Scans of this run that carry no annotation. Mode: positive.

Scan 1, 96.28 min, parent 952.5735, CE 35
m/e: 329.3821 353.0992 371.3102 396.8085 441.1733 477.1775 593.4593 609.3086 831.2817 876.1945 930.9423 935.3635 935.9705 937.1910
I: 31 15 17 9 13 11 7 12 60 17 12 100 13 14

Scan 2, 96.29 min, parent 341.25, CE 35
m/e: 142.9911 187.2415 210.8693 323.2874
I: 11 10 7 100

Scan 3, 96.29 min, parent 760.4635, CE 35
m/e: 339.0450 417.4598 506.7501 639.5953 742.6872 743.2978
I: 5 22 9 13 15 100

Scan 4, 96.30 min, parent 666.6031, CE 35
m/e: 337.1182 378.1655 379.1439 400.1440 534.5875 554.0531 580.0574 595.3923 599.8923 610.4916 619.5703 620.4468 638.5325 648.2714
I: 100 61 63 50 32 44 29 55 29 49 34 52 47 68

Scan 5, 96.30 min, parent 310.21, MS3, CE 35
m/e: 77.9839 113.7112 115.9805 129.8139 155.1118 156.1789 180.2374 213.1725 242.1349 247.5528 267.4969 268.2268 282.2863 292.3183
I: 13 9 9 13 12 21 9 18 12 8 10 12 54 100

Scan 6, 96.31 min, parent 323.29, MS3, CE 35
m/e: 168.9689 182.9099 203.1758 227.3870 244.9974 255.5540 265.1245 277.1000 281.1815 282.1259 287.4948 295.3529 303.2680 305.2078
I: 36 15 12 7 32 7 8 15 7 7 10 10 10 100

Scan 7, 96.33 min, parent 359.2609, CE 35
m/e: 251.2614 265.3097 315.3436 341.2661
I: 40 21 5 100

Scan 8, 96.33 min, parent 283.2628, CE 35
m/e: 94.9803 100.9305 109.0649 120.9604 129.1037 135.1317 141.0358 149.0758 151.1172 195.1133 225.0166 239.1818 247.2096 265.1923
I: 7 4 5 5 5 9 5 14 4 6 9 5 40 100

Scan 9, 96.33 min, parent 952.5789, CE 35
m/e: 311.1638 329.0105 432.3029 461.3415 477.2787 521.0891 593.4050 655.2786 697.5468 831.2473 914.1117 934.9221 935.6063 941.9518
I: 7 21 9 7 14 10 6 6 11 61 7 38 100 19

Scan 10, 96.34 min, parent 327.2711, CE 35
m/e: 279.1974 297.2775 310.3024
I: 8 6 100

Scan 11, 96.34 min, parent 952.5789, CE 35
m/e: 313.0471 329.2582 353.3770 415.0795 416.7039 477.1340 568.0642 728.6420 742.4148 831.4500 832.3123 847.9293 871.8384 936.3392
I: 7 12 4 5 6 7 8 6 5 18 37 4 6 100

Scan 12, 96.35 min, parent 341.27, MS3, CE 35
m/e: 106.9659 120.9261 135.1315 140.8353 144.8148 157.1142 158.9468 172.9625 187.0730 190.9657 233.1834 247.3140 251.2252 323.3316
I: 16 14 14 17 19 12 61 29 37 14 79 40 100 21

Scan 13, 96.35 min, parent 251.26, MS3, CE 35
m/e: 78.8622 83.0277 94.9444 96.9385 107.0235 109.1213 120.9927 134.9640 137.0832 149.1289 169.3215 233.2911
I: 86 8 43 100 41 42 60 9 23 24 36 27

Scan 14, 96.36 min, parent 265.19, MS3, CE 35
m/e: 134.9921 162.7828 207.0572 219.2120 247.2831
I: 10 10 9 6 100

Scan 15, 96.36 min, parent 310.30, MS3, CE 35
m/e: 100.9845 112.0852 130.2279 141.0229 155.9173 210.4485 214.2132 227.0760 241.1349 243.4623 268.2392 281.7946 282.4378 292.3174
I: 17 31 16 22 45 12 22 15 15 12 39 81 44 100

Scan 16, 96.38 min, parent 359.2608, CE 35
m/e: 247.2512 251.2533 341.3688
I: 9 42 100

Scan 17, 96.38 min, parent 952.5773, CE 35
m/e: 325.3741 329.2395 353.2361 373.4593 477.2601 651.3807 655.5793 671.3788 709.0886 743.4548 813.4562 831.3302 847.4628 935.3996
I: 6 15 6 18 12 6 5 9 5 4 5 61 6 100

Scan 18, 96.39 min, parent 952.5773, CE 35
m/e: 295.1550 311.1859 397.4041 415.1854 416.3278 477.4758 529.4441 565.4620 655.2188 656.5971 702.7293 786.0587 831.9446 936.2983
I: 5 12 11 6 11 5 5 5 4 8 5 5 22 100

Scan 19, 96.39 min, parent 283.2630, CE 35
m/e: 81.0827 94.9421 96.9096 100.9020 106.9471 109.1216 148.9649 163.1239 165.1438 177.2226 182.1617 241.2856 247.2611 265.2764
I: 5 8 5 16 7 7 5 6 5 10 5 11 100 94

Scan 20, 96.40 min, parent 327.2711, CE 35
m/e: 143.8907 214.0942 228.2209 250.2079 297.0716 310.2147
I: 7 8 5 4 12 100

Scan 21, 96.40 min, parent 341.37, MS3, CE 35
m/e: 121.0202 132.9522 135.0569 149.1573 159.0084 173.0626 187.1596 201.1840 233.2062 247.3517 251.2844 285.2271 321.2470 323.2717
I: 27 11 21 13 32 18 21 17 68 59 100 11 14 39

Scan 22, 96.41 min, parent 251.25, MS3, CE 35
m/e: 75.1251 76.9028 80.6991 81.3596 91.1182 107.0980 111.1020 121.0802 123.0812 125.2191 135.2814 149.0263 177.2518 233.4969
I: 16 9 16 12 9 33 13 100 24 25 6 21 4 16

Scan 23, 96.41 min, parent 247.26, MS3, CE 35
m/e: 80.9055 120.9571 135.0712 163.0461 177.2167 191.1598 229.2914
I: 6 75 30 100 17 12 10

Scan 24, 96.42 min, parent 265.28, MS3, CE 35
m/e: 90.8793 92.9676 121.0993 137.1961 148.8617 151.0293 163.1140 165.0555 167.2184 176.9862 191.0633 207.1381 219.0443 247.2736
I: 6 13 10 9 10 15 4 6 6 6 32 6 6 100

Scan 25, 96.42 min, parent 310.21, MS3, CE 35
m/e: 116.0125 126.1721 128.0399 129.7978 170.1139 214.2207 225.2545 241.7591 248.4085 259.3143 267.9328 269.0749 282.1899 292.0067
I: 27 21 49 33 31 22 45 22 77 42 38 35 100 83

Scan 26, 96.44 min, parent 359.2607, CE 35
m/e: 247.1374 251.2307 265.2981 341.2680
I: 4 31 15 100

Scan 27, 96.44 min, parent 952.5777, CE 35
m/e: 311.2264 329.2156 374.4091 478.3373 520.7952 728.3274 831.2973 832.4069 935.2659 936.3874
I: 7 13 4 9 5 4 10 30 18 100

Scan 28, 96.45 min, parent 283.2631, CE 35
m/e: 109.0796 110.9151 120.9980 123.0109 135.0116 148.9304 163.0220 177.0766 191.1846 225.0199 227.2011 239.0416 247.3107 265.1798
I: 11 7 7 10 24 10 12 8 6 13 5 6 51 100

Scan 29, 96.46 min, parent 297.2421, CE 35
m/e: 281.1362
I: 100

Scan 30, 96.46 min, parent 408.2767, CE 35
m/e: 169.0479 201.2589 243.0981 255.1205 279.0551 337.1964 345.2061 351.3011 354.8304 358.9240 372.3926 372.9970 390.1810 390.8741
I: 30 22 19 22 32 19 20 29 23 42 21 27 100 79

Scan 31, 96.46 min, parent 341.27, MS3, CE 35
m/e: 106.9710 121.2033 133.1360 135.1452 187.0073 221.3623 229.0658 233.2205 247.1898 247.9494 251.3845 257.5241 285.0618 323.2183
I: 21 12 15 51 13 18 16 73 26 21 100 16 12 14

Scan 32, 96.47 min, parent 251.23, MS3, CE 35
m/e: 81.1393 92.7254 94.8433 97.0106 98.9965 106.9836 121.1267 125.1130 134.7621 148.9660 169.2421 177.3564 233.0454 247.4811
I: 32 8 51 75 14 39 38 15 34 20 45 95 100 28

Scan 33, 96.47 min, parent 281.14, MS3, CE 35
m/e: 135.1320 148.8631 159.3269 192.9969 203.4342 239.1725 263.2858
I: 29 23 26 46 40 14 100

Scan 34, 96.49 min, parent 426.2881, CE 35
m/e: 284.2071 304.2730 330.8987 336.8367 339.1034 345.4250 359.1792 377.4288 391.1259 398.1762 407.7169 408.3948 409.2837 412.3475
I: 7 9 12 17 29 18 7 12 27 13 41 100 23 19

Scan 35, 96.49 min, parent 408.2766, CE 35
m/e: 118.8332 158.1112 219.2469 220.8028 223.2396 267.1951 284.7943 321.2575 341.4062 343.0531 345.1591 357.1068 359.0506 391.2007
I: 20 24 23 27 34 59 34 52 46 85 68 31 100 89

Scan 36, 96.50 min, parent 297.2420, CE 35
m/e: 183.1277 196.8517 261.3455 281.2348
I: 8 4 9 100

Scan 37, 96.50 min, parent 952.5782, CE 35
m/e: 329.3230 330.3153 397.1703 522.0258 583.8317 719.4086 725.0114 831.5176 832.3713 833.4585 886.2064 936.3214 937.2521 937.9022
I: 27 13 10 12 9 7 7 12 65 34 9 52 100 8

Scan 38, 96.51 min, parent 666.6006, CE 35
m/e: 496.2788 524.6830 538.0972 574.1074 586.0784 597.2900 608.2749 608.8974 632.3287 648.3434
I: 22 16 16 15 24 25 19 39 26 100

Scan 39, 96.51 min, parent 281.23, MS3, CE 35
m/e: 178.8328 185.1628 192.9378 221.4683 222.9511 245.2712 253.5351 263.3365
I: 65 49 55 36 100 54 36 22

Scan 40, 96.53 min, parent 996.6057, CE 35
m/e: 311.2140 329.1890 371.3749 372.9159 477.1958 505.2773 507.3013 611.2616 831.2969 875.2993 977.7275 979.4111
I: 5 12 5 6 19 6 5 7 4 55 4 100

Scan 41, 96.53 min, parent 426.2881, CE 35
m/e: 149.0749 191.1458 209.2450 275.0135 281.2457 309.3480 339.3711 380.0899 381.2944 390.2934 391.2914 394.3060 408.0138 409.3495
I: 8 10 11 7 20 6 13 20 12 13 22 8 100 19

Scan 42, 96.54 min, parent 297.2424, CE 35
m/e: 139.0240 197.0760 239.1668 279.1536
I: 6 7 16 100

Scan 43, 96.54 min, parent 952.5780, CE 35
m/e: 329.1230 402.2370 460.8203 463.5119 478.2737 479.1638 700.1382 728.5473 745.3984 831.2574 832.4923 833.2688 936.3383 937.3266
I: 6 5 5 4 12 10 10 10 5 5 26 28 54 100

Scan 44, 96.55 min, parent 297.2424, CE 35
m/e: 253.0796 281.1898
I: 7 100

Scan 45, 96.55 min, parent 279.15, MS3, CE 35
m/e: 97.0025 133.1577 136.9940 145.2650 183.0665 197.0071 203.0061 216.6622 221.2751 235.3353 236.9804 237.6054 243.2283 261.1551
I: 13 11 7 14 24 10 12 5 100 9 22 8 19 49

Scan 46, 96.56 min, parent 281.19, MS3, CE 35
m/e: 128.7291 148.9899 163.2030 175.0726 192.7956 207.1750 216.7783 223.3928 225.2726 238.5476 239.4011 245.3151 253.4010 263.1006
I: 11 8 36 8 17 16 8 48 27 19 39 14 12 100

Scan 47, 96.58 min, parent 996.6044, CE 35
m/e: 352.9474 477.1801 505.1612 771.1631 875.3646 979.3353
I: 7 6 4 6 38 100

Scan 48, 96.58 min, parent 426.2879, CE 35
m/e: 219.0898 263.1998 267.2602 332.2463 370.3811 376.9327 389.3773 394.1978 395.4204 408.0717 409.0148
I: 7 9 5 7 5 6 5 8 5 100 8

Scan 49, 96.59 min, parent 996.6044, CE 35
m/e: 309.2926 329.3584 330.2309 477.3896 522.1404 638.5232 741.0291 875.4077 876.3651 891.2096 936.3181 978.8795 979.6412 980.5358
I: 8 14 7 15 9 10 8 13 47 12 8 23 64 100

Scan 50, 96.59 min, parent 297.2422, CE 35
m/e: 138.9428 197.1857 239.1507 279.1904
I: 8 4 14 100

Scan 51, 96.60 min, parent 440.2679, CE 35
m/e: 140.9024 146.9375 157.1630 181.1771 189.0266 201.0519 312.8019 314.8510 339.2805 353.2310 404.2039 405.0892 422.0047 425.2318
I: 17 29 49 33 21 21 22 26 67 35 18 35 100 18

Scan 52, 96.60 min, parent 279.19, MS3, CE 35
m/e: 108.8787 111.1484 132.8420 141.0721 145.1946 164.9840 169.2657 182.9197 197.4599 203.2010 221.0265 237.2201 243.2083 261.2592
I: 13 6 9 17 11 17 10 23 13 33 100 30 29 77

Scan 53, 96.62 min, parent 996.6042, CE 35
m/e: 327.1929 329.2274 433.1410 463.1580 477.0847 567.1973 576.9135 771.3789 874.8193 875.4812 891.3278 917.3315 935.4926 979.4036
I: 10 33 10 7 22 12 7 22 12 62 12 7 8 100

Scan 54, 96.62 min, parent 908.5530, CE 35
m/e: 329.3896 355.2380 373.2571 477.3613 523.2120 683.3279 786.7874 787.5112 803.4278 891.3391
I: 8 7 5 11 9 4 15 24 4 100

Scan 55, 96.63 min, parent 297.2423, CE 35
m/e: 139.0113 197.0707 211.0685 221.1899 239.1893 279.2080
I: 7 8 4 7 13 100

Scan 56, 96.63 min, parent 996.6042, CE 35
m/e: 441.3416 461.6693 478.4688 547.5423 595.5408 609.9183 671.4727 765.4172 797.6907 832.3413 875.4812 876.3907 979.2957 980.3716
I: 6 7 14 6 14 9 8 13 6 7 16 24 26 100

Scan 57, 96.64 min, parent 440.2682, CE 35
m/e: 171.0132 201.0983 220.0530 259.0436 341.3091 346.2883 356.9042 369.4492 380.2293 389.3465 394.2728 422.1491
I: 7 6 7 14 10 20 12 17 20 6 30 100

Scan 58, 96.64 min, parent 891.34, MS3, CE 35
m/e: 251.3751 357.1136 399.0773 638.6505 847.0737
I: 63 80 39 100 63

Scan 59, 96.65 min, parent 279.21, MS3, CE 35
m/e: 80.9982 97.0921 119.2176 123.0571 136.8522 141.0509 149.0715 173.0147 183.0348 203.1622 221.2162 237.1386 243.3448 261.3184
I: 10 9 9 12 22 9 13 9 39 25 100 21 23 84

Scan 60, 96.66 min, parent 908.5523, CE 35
m/e: 329.2013 373.2156 415.2325 416.9001 477.3422 595.2304 683.2797 699.4597 741.1374 743.4058 787.2651 803.4310 891.3611
I: 28 6 7 5 12 6 19 7 5 6 78 8 100

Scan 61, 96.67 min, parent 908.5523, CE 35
m/e: 309.2424 329.3433 374.2080 375.3445 400.1890 477.2084 522.1911 612.3447 684.1812 787.3838 788.3071 890.6717 891.3774 892.3821
I: 5 8 5 9 5 19 5 7 7 25 47 15 55 100

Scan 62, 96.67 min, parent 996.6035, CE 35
m/e: 308.9146 357.3505 375.1763 441.3275 477.1600 478.4706 522.1992 596.5685 610.9454 832.4653 875.0327 876.1877 979.1177 980.4178
I: 14 10 20 12 10 18 13 9 14 15 15 22 12 100

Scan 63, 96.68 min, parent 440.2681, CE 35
m/e: 159.1324 165.0815 179.1170 245.8624 258.0334 259.2017 277.0875 326.2885 342.1286 369.4149 394.1116 405.2680 408.4207 422.3719
I: 13 25 11 11 8 10 16 10 14 17 15 15 8 100

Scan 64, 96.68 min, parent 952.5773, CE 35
m/e: 294.9190 330.1687 373.3997 399.3494 428.2014 522.3637 655.0961 728.7350 788.4795 789.1917 833.0533 875.8016 936.1026 937.3025
I: 12 32 4 6 9 7 7 7 23 6 98 7 30 100

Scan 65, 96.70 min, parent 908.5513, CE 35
m/e: 311.2138 329.2686 477.3034 683.3459 787.2372 891.3862
I: 4 10 12 5 35 100

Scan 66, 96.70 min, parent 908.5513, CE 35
m/e: 309.0924 328.2953 373.2074 478.2812 480.2662 596.0906 700.1984 787.3557 788.3405 803.3535 848.2535 891.2430 892.3611
I: 5 4 6 8 8 6 12 12 34 6 5 38 100

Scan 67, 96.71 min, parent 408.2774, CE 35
m/e: 144.8820 189.0533 192.0000 225.1636 265.1521 287.1141 323.3082 334.0255 356.1396 358.7146 359.4239 367.0927 376.9043 390.2738
I: 9 8 8 14 10 12 26 8 9 18 26 10 13 100

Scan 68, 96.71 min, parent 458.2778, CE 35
m/e: 142.9259 185.2015 217.1800 259.2276 300.8056 367.3811 371.1381 387.3792 403.4705 409.0800 428.8585 439.2791 440.3248 441.3314
I: 7 7 7 10 12 9 11 7 7 9 7 14 100 70

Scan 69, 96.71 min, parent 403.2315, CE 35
m/e: 134.9343 152.9695 268.7051 272.9564 328.9191 361.1411 385.3217
I: 5 15 6 16 100 11 19

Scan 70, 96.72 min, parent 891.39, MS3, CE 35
m/e: 309.1045 336.4008 375.1101 523.0493 529.4095 542.4492 655.8145 697.6182 699.8709 787.4350 806.7791 847.9708
I: 21 20 8 22 5 17 15 6 7 100 13 12

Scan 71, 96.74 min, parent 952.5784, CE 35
m/e: 329.2836 373.3818 477.2514 521.0676 523.0634 727.2342 831.2371 935.3863
I: 12 5 16 6 8 6 49 100

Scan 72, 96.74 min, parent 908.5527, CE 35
m/e: 329.1298 330.1265 373.2681 416.4495 477.2325 478.4075 521.0603 549.2408 683.0291 787.2144 788.2574 847.2879 891.3200 892.3214
I: 8 6 6 7 6 6 7 6 8 51 49 10 57 100

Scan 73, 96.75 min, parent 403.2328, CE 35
m/e: 152.9786 268.8669 272.8511 328.9353 361.0362
I: 5 13 10 100 9

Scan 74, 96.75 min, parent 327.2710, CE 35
m/e: 155.1800 212.8940 214.0844 249.7198 292.2668 297.1509 310.2010 310.9301
I: 5 4 5 4 5 5 100 5

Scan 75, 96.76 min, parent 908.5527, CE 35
m/e: 419.4512 444.0536 477.1642 478.2421 479.1620 625.5804 665.3687 684.3816 685.4428 760.3760 786.8525 788.5587 892.5070 893.3039
I: 15 8 10 17 9 20 8 8 19 21 9 67 100 92

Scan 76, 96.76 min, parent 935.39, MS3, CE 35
m/e: 269.7259 329.2701 461.0302
I: 100 61 91

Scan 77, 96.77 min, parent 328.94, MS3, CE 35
m/e: 184.9559 268.8164 272.9162
I: 29 100 67

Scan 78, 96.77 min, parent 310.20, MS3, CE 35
m/e: 97.1017 115.0294 128.9464 129.9810 132.2939 141.1139 155.0847 155.9922 169.2273 191.9388 233.4263 258.2158 282.2695 292.1366
I: 13 14 11 12 13 17 45 11 23 36 21 13 100 49

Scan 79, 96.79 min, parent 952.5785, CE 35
m/e: 329.1581 353.2300 477.3006 485.2549 521.0493 567.2231 697.5238 727.2444 831.3179 935.2983
I: 15 4 12 4 8 5 5 9 53 100

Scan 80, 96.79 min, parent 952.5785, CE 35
m/e: 315.7709 329.2561 330.2243 373.2217 396.7823 463.3522 477.2399 478.0693 829.3202 830.5875 831.3720 832.3615 935.3979 936.3865
I: 6 12 4 6 7 4 11 7 5 6 16 54 54 100

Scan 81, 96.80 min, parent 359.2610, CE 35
m/e: 247.1799 251.1836 265.2593 341.2573
I: 5 37 21 100

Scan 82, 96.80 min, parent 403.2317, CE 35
m/e: 152.9714 272.9666 328.9227 361.0125 385.3106
I: 4 14 100 11 7

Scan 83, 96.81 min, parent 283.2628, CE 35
m/e: 95.0801 100.9485 152.9778 163.0370 182.9417 189.0956 199.1083 207.1662 224.8726 247.1978 265.2599
I: 6 7 6 6 7 6 6 4 5 51 100

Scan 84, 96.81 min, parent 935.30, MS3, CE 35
m/e: 631.0377 751.0818 770.8128
I: 100 76 90

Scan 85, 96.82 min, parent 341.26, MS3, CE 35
m/e: 117.0704 132.8784 159.1715 163.2987 166.7644 173.0849 187.1114 227.1369 233.1898 236.7504 247.3417 251.3918 257.4038 323.4855
I: 20 5 28 9 16 22 14 9 13 11 18 100 10 12

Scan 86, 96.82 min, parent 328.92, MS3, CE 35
m/e: 212.7901 268.8864 272.9984
I: 23 16 100

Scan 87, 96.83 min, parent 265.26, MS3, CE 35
m/e: 96.9509 116.9666 138.8714 150.9258 191.0700 192.7737 247.2457
I: 7 21 7 7 12 17 100

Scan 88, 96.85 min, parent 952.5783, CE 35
m/e: 329.2946 397.1883 477.3975 521.0408 743.3321 831.3111 934.8089 935.4415
I: 10 4 12 6 7 42 9 100

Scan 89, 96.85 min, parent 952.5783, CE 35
m/e: 329.3163 441.3364 477.3995 479.0980 521.5652 551.2321 699.5165 788.2924 832.4183 892.4949 935.5403 936.3897
I: 14 8 12 5 6 4 6 6 44 7 43 100

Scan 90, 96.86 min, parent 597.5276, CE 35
m/e: 162.9553 182.9783 227.1477 235.0096 309.2341 325.2167 369.1533 523.5710 537.4279 541.1562 579.4989 580.1968
I: 24 35 12 13 6 6 37 100 8 48 7 5

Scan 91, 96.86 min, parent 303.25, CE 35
m/e: 285.2208
I: 100

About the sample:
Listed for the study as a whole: food metagenome, blank sample
Instrument: LTQ-FT (Thermo Fisher Scientific)
This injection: organism: food metagenome; food: Liquid milk
Title: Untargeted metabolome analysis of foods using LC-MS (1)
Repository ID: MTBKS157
